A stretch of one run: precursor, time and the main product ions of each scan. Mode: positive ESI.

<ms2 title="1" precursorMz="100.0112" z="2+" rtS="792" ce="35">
<MZ>55.0540 72.0805 43.0177 44.0493 42.0337 72.0441 178.2888 58.0285 58.0649 83.0853</MZ>
<relInt>100 62 40 24 22 20 19 16 16 13</relInt>
</ms2>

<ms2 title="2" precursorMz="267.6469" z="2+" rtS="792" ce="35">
<MZ>178.2850 245.2292 75.0258 73.0465 91.0570 61.0102 77.0415 178.2948 126.9719 274.8933</MZ>
<relInt>100 93 92 76 49 39 38 31 31 28</relInt>
</ms2>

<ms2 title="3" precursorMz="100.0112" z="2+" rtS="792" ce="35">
<MZ>60.0442 43.0177 178.2882 59.0602 55.0540 72.0805 42.0337 44.0493 58.0285 57.0571</MZ>
<relInt>100 70 35 34 30 13 12 8 6 5</relInt>
</ms2>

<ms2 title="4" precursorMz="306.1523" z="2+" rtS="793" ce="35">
<MZ>241.8760 259.8862 197.8863 178.2923 264.8922 260.8845 178.2826 84.9594 123.0801 113.0591</MZ>
<relInt>100 95 84 74 47 39 31 29 23 22</relInt>
</ms2>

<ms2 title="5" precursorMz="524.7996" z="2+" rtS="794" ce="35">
<MZ>184.0732 104.1069 524.7990 478.3282 86.0963 496.3389 553.2574 497.2308 552.2583 185.0767</MZ>
<relInt>100 81 32 24 18 17 14 13 8 6</relInt>
</ms2>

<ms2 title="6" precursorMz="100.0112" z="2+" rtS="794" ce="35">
<MZ>60.0442 43.0177 55.0540 59.0602 149.6150 149.6048 72.0805 149.6250 42.0337 149.5950</MZ>
<relInt>100 55 33 25 20 17 15 13 10 9</relInt>
</ms2>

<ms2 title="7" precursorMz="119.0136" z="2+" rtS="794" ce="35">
<MZ>116.9615 88.5029 91.0539 95.5107 75.9351 107.0186 178.2896 93.9458 134.9721 93.0031</MZ>
<relInt>100 61 60 51 47 24 16 15 14 13</relInt>
</ms2>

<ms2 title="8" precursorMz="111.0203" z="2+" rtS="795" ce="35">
<MZ>116.9617 88.5030 100.0109 134.9723 42.0337 97.5082 157.9883 75.9352 93.9457 58.9324</MZ>
<relInt>100 100 80 54 45 40 26 16 5 5</relInt>
</ms2>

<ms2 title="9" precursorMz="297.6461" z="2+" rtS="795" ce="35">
<MZ>178.2915 233.8996 233.9132 232.9278 256.0247 115.9638 251.9232 259.0002 240.0988 256.2636</MZ>
<relInt>100 47 42 38 27 26 25 24 24 23</relInt>
</ms2>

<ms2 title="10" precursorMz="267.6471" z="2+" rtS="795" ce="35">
<MZ>245.2290 75.0258 73.0465 91.0571 77.0414 93.0362 154.9665 61.0101 123.0798 105.0727</MZ>
<relInt>100 66 61 51 49 35 33 30 28 27</relInt>
</ms2>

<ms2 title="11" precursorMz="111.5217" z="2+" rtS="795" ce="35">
<MZ>88.5028 116.9615 100.0108 42.0337 97.5081 134.9720 75.9351 157.9879 111.5187 58.9324</MZ>
<relInt>100 81 47 34 24 20 17 8 6 4</relInt>
</ms2>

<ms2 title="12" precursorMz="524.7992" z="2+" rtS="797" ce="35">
<MZ>184.0731 104.1068 524.7987 478.3280 86.0963 496.3388 506.3582 553.2567 185.0764 497.2305</MZ>
<relInt>100 78 20 13 13 10 8 8 7 7</relInt>
</ms2>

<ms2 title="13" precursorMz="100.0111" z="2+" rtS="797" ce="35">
<MZ>55.0540 43.0177 178.2844 72.0805 178.2943 44.0129 42.0337 55.0176 58.0285 72.0441</MZ>
<relInt>100 72 55 52 27 27 26 26 26 24</relInt>
</ms2>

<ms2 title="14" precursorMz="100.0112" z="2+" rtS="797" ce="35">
<MZ>60.0441 43.0176 55.0540 178.2887 59.0601 42.0337 72.0805 72.0441 44.0493 44.0129</MZ>
<relInt>100 51 23 18 16 12 10 4 4 4</relInt>
</ms2>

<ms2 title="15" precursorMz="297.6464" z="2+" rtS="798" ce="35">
<MZ>233.8998 178.2874 232.9275 115.9636 233.9134 256.2624 214.9173 104.1068 256.0238 95.0852</MZ>
<relInt>100 51 46 46 41 38 34 26 24 24</relInt>
</ms2>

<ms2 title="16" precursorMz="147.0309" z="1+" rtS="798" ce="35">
<MZ>124.0145 64.9269 78.9967 42.0336 60.9862 97.0072 123.9639 105.9533 99.0029 80.9924</MZ>
<relInt>100 93 46 40 37 30 18 12 11 10</relInt>
</ms2>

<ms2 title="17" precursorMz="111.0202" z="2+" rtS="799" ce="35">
<MZ>88.5030 116.9617 100.0109 134.9723 42.0337 97.5082 157.9883 75.9352 93.9457 115.9639</MZ>
<relInt>100 92 80 50 41 40 20 17 5 5</relInt>
</ms2>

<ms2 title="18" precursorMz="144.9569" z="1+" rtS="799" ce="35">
<MZ>62.9288 122.0189 78.9967 97.0072 60.9862 121.9658 103.9552 104.0083 99.0029 81.0140</MZ>
<relInt>100 58 41 28 28 22 11 10 8 6</relInt>
</ms2>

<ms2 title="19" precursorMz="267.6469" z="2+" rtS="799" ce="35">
<MZ>245.2289 73.0465 75.0258 91.0570 77.0414 93.0363 149.6100 149.6184 149.6263 220.9056</MZ>
<relInt>100 95 89 64 59 58 51 51 37 36</relInt>
</ms2>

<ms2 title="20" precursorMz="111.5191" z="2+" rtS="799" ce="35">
<MZ>88.5028 116.9615 100.0108 134.9720 42.0337 97.5081 111.5187 157.9879 75.9351 58.9324</MZ>
<relInt>100 97 79 49 40 36 24 21 17 4</relInt>
</ms2>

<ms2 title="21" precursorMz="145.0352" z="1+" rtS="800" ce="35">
<MZ>62.9288 122.0188 78.9967 60.9862 97.0072 121.9657 103.9551 99.0029 104.0083 145.0349</MZ>
<relInt>100 60 38 30 29 21 10 7 7 6</relInt>
</ms2>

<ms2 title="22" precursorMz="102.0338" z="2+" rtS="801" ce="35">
<MZ>56.9646 61.0394 42.0337 79.0175 67.5096 43.0177 58.5043 61.0282 60.0442 70.0123</MZ>
<relInt>100 99 76 74 62 40 40 38 37 28</relInt>
</ms2>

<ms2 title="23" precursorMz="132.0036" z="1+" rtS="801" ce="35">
<MZ>42.0337 88.0040 115.9637 116.9616 89.0016 117.9591 100.0108 78.9987 57.9346 75.9351</MZ>
<relInt>100 84 61 46 28 19 18 17 17 10</relInt>
</ms2>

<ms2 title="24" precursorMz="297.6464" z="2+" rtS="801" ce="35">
<MZ>233.8995 178.2882 256.2627 233.9134 115.9636 251.9246 232.9274 256.0025 251.9108 158.9269</MZ>
<relInt>100 42 42 37 32 31 28 24 22 20</relInt>
</ms2>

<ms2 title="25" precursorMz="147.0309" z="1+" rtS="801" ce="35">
<MZ>124.0145 64.9270 78.9967 60.9862 42.0337 97.0073 123.9640 99.0029 80.9924 105.9534</MZ>
<relInt>100 81 47 46 36 31 14 12 11 9</relInt>
</ms2>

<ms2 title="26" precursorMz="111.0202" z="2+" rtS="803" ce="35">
<MZ>88.5029 116.9616 100.0108 134.9720 42.0337 97.5081 157.9880 75.9351 113.9633 115.9637</MZ>
<relInt>100 83 67 46 41 38 17 15 8 6</relInt>
</ms2>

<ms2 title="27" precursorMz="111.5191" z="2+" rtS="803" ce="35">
<MZ>88.5029 116.9615 100.0108 42.0337 97.5081 134.9720 75.9351 111.5187 157.9880 58.9324</MZ>
<relInt>100 65 35 30 23 16 14 5 4 4</relInt>
</ms2>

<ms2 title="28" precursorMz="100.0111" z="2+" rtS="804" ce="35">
<MZ>55.0540 43.0176 72.0804 58.0284 178.2922 44.0493 44.0129 55.0176 72.0440 58.0648</MZ>
<relInt>100 48 46 37 32 32 27 27 26 24</relInt>
</ms2>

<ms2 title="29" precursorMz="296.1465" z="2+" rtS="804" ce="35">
<MZ>231.8993 213.8884 256.0026 208.8828 190.8725 113.9632 273.0053 104.1065 216.8905 272.8804</MZ>
<relInt>100 89 82 53 47 43 35 26 24 24</relInt>
</ms2>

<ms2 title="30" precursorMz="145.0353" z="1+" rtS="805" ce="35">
<MZ>62.9288 122.0189 78.9967 97.0072 60.9862 121.9658 104.0083 103.9552 99.0029 80.9924</MZ>
<relInt>100 73 51 35 34 22 12 12 9 7</relInt>
</ms2>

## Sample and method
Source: Homo sapiens
MS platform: Thermo Orbitrap Fusion Lumos Tribrid
This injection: material: bone marrow serum; method: reversed-phase positive; time: day 28 after CAR T infusion; clinical group: leukemia, long-term responder to CD19 CAR T therapy; treatment: CD19 CAR T cell therapy; sample source: Bone marrow serum
Title: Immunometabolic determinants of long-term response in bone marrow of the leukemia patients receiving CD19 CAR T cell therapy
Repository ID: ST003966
